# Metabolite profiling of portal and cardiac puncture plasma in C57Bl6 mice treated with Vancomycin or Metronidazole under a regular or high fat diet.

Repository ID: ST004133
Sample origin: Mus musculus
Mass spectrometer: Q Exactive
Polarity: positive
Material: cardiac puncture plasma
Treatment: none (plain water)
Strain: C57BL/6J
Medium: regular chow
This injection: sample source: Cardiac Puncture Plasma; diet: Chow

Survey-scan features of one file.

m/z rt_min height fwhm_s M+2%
112.086 6.90 2.7e5 3 -
369.130 6.90 2.7e5 2 -
102.127 6.91 2.7e6 7 -
130.097 6.91 1.6e6 2 -
347.147 6.91 1.5e6 3 3
75.099 6.91 6.8e5 9 -
139.122 6.91 2.0e5 11 -
101.070 6.92 8.7e5 2 -
146.164 6.92 3.0e5 5 -
173.077 6.92 3.8e5 5 -
128.081 6.93 3.0e6 3 7
102.127 6.93 2.9e6 7 -
286.221 6.93 1.2e6 3 -
258.190 6.93 2.9e5 3 -
124.086 6.94 3.9e5 10 -
368.277 6.94 3.7e5 3 -
158.153 6.94 6.7e5 3 -
198.184 6.95 4.2e5 37 -
276.124 6.95 2.2e5 2 -
347.296 6.96 3.6e5 3 -
155.009 6.96 3.3e5 3 -
193.118 6.96 3.3e5 5 -
288.153 6.96 2.8e5 5 -
118.064 6.96 2.5e5 12 -
123.043 6.96 2.1e5 2 -
443.294 6.96 1.9e5 4 -
136.075 6.97 1.1e6 3 -
274.095 6.97 3.5e5 6 -
173.148 6.97 2.9e5 4 -
609.382 6.97 2.0e5 3 -
165.054 6.97 1.8e6 3 -
100.075 6.97 2.3e5 26 -
308.125 6.98 3.5e5 3 -
276.093 6.98 2.2e5 4 -
261.129 6.98 2.2e5 4 -
194.127 6.98 6.4e5 4 -
613.334 6.98 3.1e5 3 -
221.091 6.98 2.9e5 3 -
234.156 6.99 1.2e6 5 -
226.043 6.99 8.7e5 4 -
608.381 6.99 5.6e5 4 -
362.017 6.99 2.4e5 3 -
150.127 6.99 1.8e6 4 -
346.704 6.99 2.6e5 4 -
697.355 6.99 7.0e5 4 -
154.122 6.99 5.1e5 4 -
209.104 6.99 3.7e5 6 -
391.281 6.99 2.3e5 24 -
187.125 6.99 1.9e5 2 -
167.153 7.00 2.3e5 34 -
692.400 7.01 1.1e6 4 -
90.976 7.01 5.7e5 17 -
185.164 7.02 8.3e5 3 -
355.217 7.02 5.0e5 4 -
344.277 7.03 3.8e5 3 -
139.122 7.03 2.3e5 22 -
135.101 7.03 2.3e5 23 -
231.115 7.03 8.7e5 38 -
103.130 7.03 2.2e5 24 -
87.055 7.03 1.9e5 5 -
143.153 7.03 3.8e5 23 -
217.103 7.04 4.3e5 4 -
160.107 7.04 1.5e6 1 -
101.070 7.04 8.1e5 4 -
173.077 7.04 5.2e5 5 -
146.164 7.04 3.3e5 5 -
145.169 7.04 2.6e5 22 -
214.084 7.05 1.9e5 15 -
116.081 7.07 2.0e6 3 -
160.107 7.07 2.0e6 2 -
90.091 7.07 3.9e5 4 -
192.158 7.07 8.0e5 3 -
146.979 7.07 4.3e5 7 -
131.089 7.07 2.0e5 3 -
118.097 7.09 7.4e5 2 -
780.544 7.09 3.1e5 5 -
176.065 7.10 3.0e6 4 -
312.038 7.10 3.2e5 5 -
237.085 7.10 2.7e5 4 -
244.051 7.10 2.0e5 4 -
118.097 7.10 8.8e5 2 -
329.140 7.10 3.3e5 3 -
397.127 7.10 2.2e5 3 -
133.098 7.10 2.0e5 4 -
177.068 7.11 2.1e5 4 -
116.143 7.12 2.4e5 4 -
226.081 7.12 2.0e5 4 -
75.099 7.15 1.1e6 15 -
189.086 7.15 8.1e5 4 -
211.068 7.15 2.5e5 4 -
102.127 7.16 2.9e6 4 -
104.052 7.16 4.6e5 1 -
288.201 7.16 2.4e5 4 -
799.661 7.17 1.0e6 6 -
736.426 7.17 8.0e5 5 -
114.091 7.17 5.5e5 3 -
783.630 7.17 5.1e5 5 -
652.406 7.17 4.3e5 4 -
377.230 7.17 1.2e6 4 -
368.717 7.17 2.8e5 5 -
166.052 7.18 4.4e5 6 -
771.630 7.18 2.4e5 5 -
133.031 7.19 2.7e6 4 5
194.021 7.19 9.8e5 4 4
104.052 7.19 8.9e5 3 4
757.614 7.19 6.1e5 5 -
344.226 7.19 4.8e5 3 -
302.194 7.19 3.1e5 3 -
148.042 7.20 1.2e6 6 -
316.246 7.20 3.3e5 3 -
774.649 7.20 3.4e5 6 -
273.088 7.21 3.6e5 3 -
758.615 7.21 3.0e5 4 -
114.091 7.22 1.2e6 1 -
759.629 7.22 1.0e6 5 12
773.645 7.22 7.7e5 5 -
192.158 7.22 2.8e5 4 -
260.122 7.23 2.2e5 3 -
176.065 7.24 1.9e6 3 -
729.584 7.24 8.4e5 4 -
81.017 7.24 3.3e5 15 -
731.599 7.25 1.6e6 5 13
364.103 7.25 2.7e5 6 -
312.038 7.25 2.3e5 4 -
730.587 7.25 3.8e5 4 -
123.091 7.25 8.1e5 2 -
753.580 7.26 2.8e5 4 -
102.127 7.26 3.0e6 6 -
116.106 7.26 4.1e5 1 -
717.583 7.27 2.3e5 4 -
123.091 7.27 1.1e6 3 -
78.171 7.27 2.2e5 1 -
314.230 7.29 7.5e5 4 -
173.200 7.29 2.0e5 23 -
114.091 7.30 2.1e6 5 -
140.999 7.30 2.4e5 19 -
78.173 7.30 7.0e5 4 -
78.172 7.30 4.8e5 5 -
443.294 7.30 4.7e5 3 -
78.284 7.30 2.9e5 3 -
130.108 7.30 2.6e5 7 -
236.163 7.30 2.5e5 3 -
245.220 7.30 2.2e5 3 -
78.283 7.30 1.9e5 3 -
184.072 7.31 5.0e5 14 -
726.051 7.32 2.2e5 3 -
357.233 7.32 2.8e5 4 -
719.563 7.33 3.0e5 3 -
696.431 7.33 2.3e5 4 -
399.243 7.34 1.4e6 4 -
689.552 7.34 1.4e6 3 9
780.451 7.34 3.6e5 4 11
165.112 7.34 2.0e5 22 -
98.096 7.34 3.4e5 4 -
390.730 7.34 2.3e5 3 -
158.963 7.34 2.9e6 1 -
146.091 7.34 7.3e5 3 -
793.536 7.36 7.3e5 4 -
401.721 7.36 3.8e5 2 -
723.534 7.36 1.2e6 2 -
711.534 7.36 8.7e5 2 11
791.521 7.36 2.1e5 2 -
785.406 7.37 2.4e5 4 -
675.537 7.37 2.0e5 3 -
209.084 7.38 3.2e5 3 -
697.518 7.38 4.2e5 2 -
636.875 7.39 5.7e5 5 -
366.118 7.39 2.5e5 3 -
236.070 7.39 1.5e6 6 -
135.002 7.39 1.0e6 7 -
736.850 7.40 2.3e6 5 -
101.003 7.40 3.7e5 6 -
78.094 7.40 3.6e5 5 -
635.372 7.40 2.5e5 2 -
304.056 7.40 2.2e5 5 -
78.092 7.40 2.0e5 5 -
668.864 7.40 1.6e6 6 -
737.352 7.40 6.0e5 2 -
70.540 7.40 3.8e5 6 -
85.648 7.40 2.5e5 5 -
771.345 7.41 6.1e5 4 -
600.878 7.41 4.9e5 5 -
185.114 7.41 4.2e5 7 -
277.096 7.41 2.4e5 2 -
270.975 7.41 4.6e5 6 -
202.179 7.42 6.5e5 5 -
703.358 7.42 5.2e5 5 -
500.902 7.42 7.1e5 6 -
772.847 7.42 3.7e5 5 -
237.073 7.42 2.4e5 5 -
259.073 7.42 1.9e5 2 -
432.915 7.43 1.1e6 6 -
362.947 7.43 2.7e5 5 -
92.980 7.43 5.3e5 6 -
704.861 7.43 5.0e5 5 -
228.954 7.44 3.0e6 6 -
160.967 7.44 7.1e5 6 -
105.042 7.44 6.3e5 6 -
669.366 7.44 4.6e5 5 -
296.941 7.44 4.4e5 6 -
70.539 7.44 2.1e5 6 -
568.889 7.44 6.7e5 6 -
362.900 7.44 3.0e5 6 -
199.989 7.44 2.5e5 6 -
132.002 7.45 1.5e6 7 -
146.091 7.45 8.3e5 3 -
158.957 7.45 4.9e5 4 -
158.958 7.46 3.8e5 2 -
158.971 7.46 3.7e5 2 -
608.461 7.46 2.5e5 5 -
343.067 7.46 2.1e5 2 -
630.441 7.47 5.3e5 4 -
321.085 7.47 2.8e5 2 -
642.339 7.47 2.6e5 5 -
164.067 7.48 2.0e5 2 -
780.543 7.48 1.9e5 3 -
299.103 7.48 6.7e5 2 -
173.077 7.49 7.8e5 5 -
628.426 7.49 2.3e5 3 -
173.200 7.49 2.0e5 15 -
118.085 7.49 1.4e6 1 -
216.921 7.49 8.5e5 1 -
364.118 7.49 7.4e5 1 -
245.074 7.49 6.6e5 45 -
217.103 7.49 6.2e5 6 -
202.068 7.49 3.7e5 1 -
261.129 7.49 2.9e5 5 -
203.051 7.49 2.5e5 1 -
218.918 7.49 2.2e5 1 -
80.947 7.49 2.0e5 1 -
145.107 7.50 2.5e6 3 -
162.049 7.50 2.3e6 1 -
118.122 7.50 3.8e5 3 -
132.101 7.51 9.0e5 1 -
75.099 7.51 7.6e5 10 -
242.924 7.51 2.6e5 5 -
72.080 7.52 2.9e6 1 -
80.130 7.52 5.8e5 1 -
606.445 7.52 2.4e5 4 -
379.246 7.52 3.4e5 4 -
423.734 7.52 2.6e5 4 -
433.997 7.53 4.5e5 3 -
366.009 7.53 4.4e5 3 -
501.984 7.53 3.0e5 3 -
230.036 7.53 1.2e6 3 -
261.142 7.53 5.6e5 3 -
222.147 7.53 4.3e5 3 -
505.070 7.53 2.1e5 2 -
670.397 7.53 2.0e5 3 -
283.124 7.53 2.0e5 3 -
580.429 7.54 1.3e6 3 -
421.256 7.54 1.3e6 4 -
369.095 7.54 1.0e6 2 -
301.109 7.54 6.4e5 2 -
602.411 7.54 6.1e5 3 -
142.085 7.54 3.2e5 6 -
167.153 7.54 2.4e5 16 -
437.083 7.54 2.2e5 2 -
306.073 7.54 7.9e5 4 -
119.089 7.55 2.1e6 3 -
141.065 7.55 7.0e5 3 -
174.123 7.55 2.9e5 3 -
440.169 7.55 2.2e5 2 -
172.151 7.55 1.9e5 10 -
309.159 7.55 4.3e5 3 -
448.219 7.55 2.6e5 2 -
377.146 7.56 5.8e5 3 -
238.086 7.56 4.0e5 4 -
125.129 7.56 5.1e5 3 -
758.562 7.56 3.8e5 9 -
572.366 7.56 3.5e5 3 -
140.999 7.56 2.6e5 8 -
786.593 7.56 1.9e5 9 -
130.085 7.56 1.8e6 5 -
550.384 7.56 5.2e5 3 -
146.117 7.56 2.1e5 8 -
148.096 7.57 1.4e6 6 -
143.153 7.57 3.8e5 14 -
578.414 7.58 4.3e5 4 -
118.122 7.59 1.2e6 3 -
592.329 7.59 3.1e5 5 -
118.064 7.59 1.9e5 9 -
402.169 7.60 1.6e6 4 -
470.157 7.60 5.6e5 3 -
658.304 7.60 5.2e5 4 -
81.017 7.60 3.0e5 23 -
538.144 7.60 2.0e5 4 -
548.368 7.61 5.3e5 3 -
737.385 7.61 3.3e5 3 -
642.339 7.61 3.1e5 4 -
89.550 7.61 2.6e5 4 -
260.184 7.62 2.2e6 3 1
614.335 7.62 2.3e5 3 -
173.020 7.62 4.0e5 4 -
132.101 7.63 2.2e6 4 -
574.380 7.63 1.0e6 3 -
195.122 7.63 4.7e5 11 -
151.096 7.63 2.9e5 11 -
566.317 7.63 2.4e6 3 -
130.122 7.63 5.7e5 3 -
232.916 7.63 2.7e5 3 -
142.947 7.64 1.6e6 3 -
164.929 7.64 9.4e5 3 -
144.981 7.64 4.5e5 14 -
612.319 7.64 2.4e5 2 -
634.303 7.64 2.3e5 3 -
162.075 7.65 2.1e6 3 -
128.106 7.65 4.8e5 4 13
572.366 7.65 3.0e5 3 -
560.364 7.65 2.7e5 3 -
139.122 7.65 2.2e5 15 -
396.161 7.65 4.8e5 2 8
590.354 7.65 4.0e5 3 -
146.979 7.65 2.7e5 14 -
171.148 7.66 1.1e6 29 -
144.065 7.66 2.5e5 4 -
180.903 7.66 7.3e5 2 -
242.924 7.66 6.5e5 2 -
443.269 7.66 5.6e5 4 -
401.259 7.66 2.2e5 3 -
538.383 7.67 2.2e6 3 8
550.383 7.67 1.8e6 3 -
124.922 7.67 1.3e6 1 -
174.895 7.67 1.1e6 1 -
158.921 7.67 9.9e5 2 -
189.051 7.67 3.4e5 5 -
628.293 7.67 2.4e5 2 -
264.863 7.67 2.4e5 2 -
196.877 7.67 1.3e6 2 -
233.077 7.67 4.3e5 4 10
510.352 7.67 2.6e5 4 -
480.341 7.67 2.5e5 3 -
258.897 7.68 1.4e6 2 14
106.950 7.68 6.3e5 5 -
280.837 7.68 4.2e5 2 -
342.858 7.68 3.1e5 4 -
588.338 7.68 6.7e5 3 -
644.267 7.68 5.0e5 2 -
426.819 7.68 4.1e5 4 -
364.798 7.68 2.9e5 2 -
212.850 7.69 2.9e6 4 -
190.911 7.69 2.6e6 5 -
174.895 7.69 2.4e6 4 -
576.338 7.69 8.4e5 3 10
580.275 7.69 4.3e5 4 -
453.734 7.69 3.8e5 4 -
510.780 7.69 3.2e5 4 -
122.918 7.69 3.0e5 4 -
214.848 7.69 6.4e5 4 -
192.909 7.69 4.1e5 5 -
176.893 7.69 3.5e5 5 -
298.809 7.69 1.9e5 4 -
296.811 7.69 6.5e5 4 -
442.793 7.70 1.5e6 4 -
358.832 7.70 1.5e6 4 30
166.950 7.70 2.0e5 3 -
374.805 7.70 2.3e6 3 37
626.687 7.70 7.5e5 3 -
710.647 7.70 5.7e5 2 70
380.771 7.70 5.3e5 3 -
528.752 7.70 5.0e5 4 -
464.199 7.70 4.3e5 3 -
694.673 7.70 3.7e5 3 -
210.881 7.70 3.6e5 3 -
612.711 7.70 2.8e5 3 -
696.671 7.70 2.2e5 3 -
464.733 7.70 2.1e5 4 -
796.606 7.70 2.1e5 2 -
542.728 7.71 3.0e6 3 46
526.754 7.71 1.1e6 4 -
252.044 7.71 9.2e5 4 9
294.841 7.71 7.5e5 3 -
610.713 7.71 5.1e5 3 -
628.685 7.71 4.8e5 3 -
79.989 7.71 3.7e5 5 -
546.724 7.71 3.2e5 3 -
778.633 7.71 3.0e5 2 -
462.763 7.71 2.4e5 3 -
444.791 7.71 5.3e5 4 -
548.369 7.71 4.5e5 5 -
126.920 7.71 4.2e5 4 -
774.210 7.71 3.0e5 3 -
794.608 7.71 2.6e5 2 -
105.110 7.72 1.4e6 4 -
560.289 7.72 8.5e5 2 -
690.250 7.72 7.4e5 3 24
254.159 7.72 4.5e5 4 -
710.237 7.72 2.1e5 3 -
642.251 7.73 2.0e6 3 10
730.243 7.73 1.3e6 3 24
132.101 7.73 1.1e6 3 -
726.212 7.73 6.3e5 3 -
714.269 7.73 3.9e5 4 -
586.324 7.73 3.1e5 3 -
630.309 7.73 7.7e5 4 -
561.292 7.73 3.4e5 2 -
702.211 7.73 2.3e5 4 -
520.296 7.73 2.1e5 3 -
130.122 7.73 7.7e5 5 -
86.096 7.74 1.0e6 3 -
